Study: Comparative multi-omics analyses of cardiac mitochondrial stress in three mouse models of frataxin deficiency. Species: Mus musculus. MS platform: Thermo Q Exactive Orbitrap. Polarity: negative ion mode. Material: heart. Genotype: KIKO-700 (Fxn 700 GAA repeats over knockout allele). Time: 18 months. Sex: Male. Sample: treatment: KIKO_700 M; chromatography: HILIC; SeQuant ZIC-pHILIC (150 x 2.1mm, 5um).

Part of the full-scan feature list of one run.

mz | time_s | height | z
128.035 | 629 | 4.1e6 | -
79.957 | 629 | 1.9e6 | -
624.065 | 629 | 1.8e6 | 1
117.019 | 629 | 1.3e6 | -
124.007 | 630 | 3.4e8 | 1
125.010 | 630 | 7.8e6 | -
499.051 | 630 | 5.4e6 | 1
129.019 | 630 | 7.1e5 | -
374.036 | 630 | 3.8e5 | -
250.020 | 630 | 3.3e5 | -
122.025 | 630 | 2.3e5 | -
106.981 | 630 | 1.9e5 | -
125.007 | 631 | 2.5e6 | 1
249.035 | 631 | 2.3e5 | -
146.065 | 632 | 3.2e6 | 1
124.011 | 632 | 2.6e6 | 1
124.012 | 632 | 2.6e6 | 1
125.004 | 632 | 1.1e6 | 1
124.013 | 632 | 9.7e5 | -
124.015 | 632 | 5.2e5 | -
146.059 | 632 | 4.4e5 | -
249.033 | 632 | 2.0e5 | -
145.062 | 634 | 5.6e7 | 1
119.035 | 634 | 2.5e6 | -
88.040 | 634 | 1.8e6 | -
270.076 | 634 | 7.4e5 | 1
403.555 | 634 | 2.7e5 | 2
127.051 | 635 | 2.1e6 | 1
133.052 | 635 | 2.4e5 | -
89.024 | 636 | 1.0e7 | -
124.042 | 636 | 4.8e5 | -
145.067 | 636 | 3.9e5 | -
125.035 | 636 | 2.3e5 | -
145.069 | 636 | 1.9e5 | -
145.056 | 637 | 3.6e5 | -
130.087 | 638 | 4.7e5 | -
145.107 | 638 | 1.6e5 | -
129.039 | 639 | 5.4e5 | -
145.057 | 641 | 2.7e5 | -
432.129 | 643 | 4.5e5 | 1
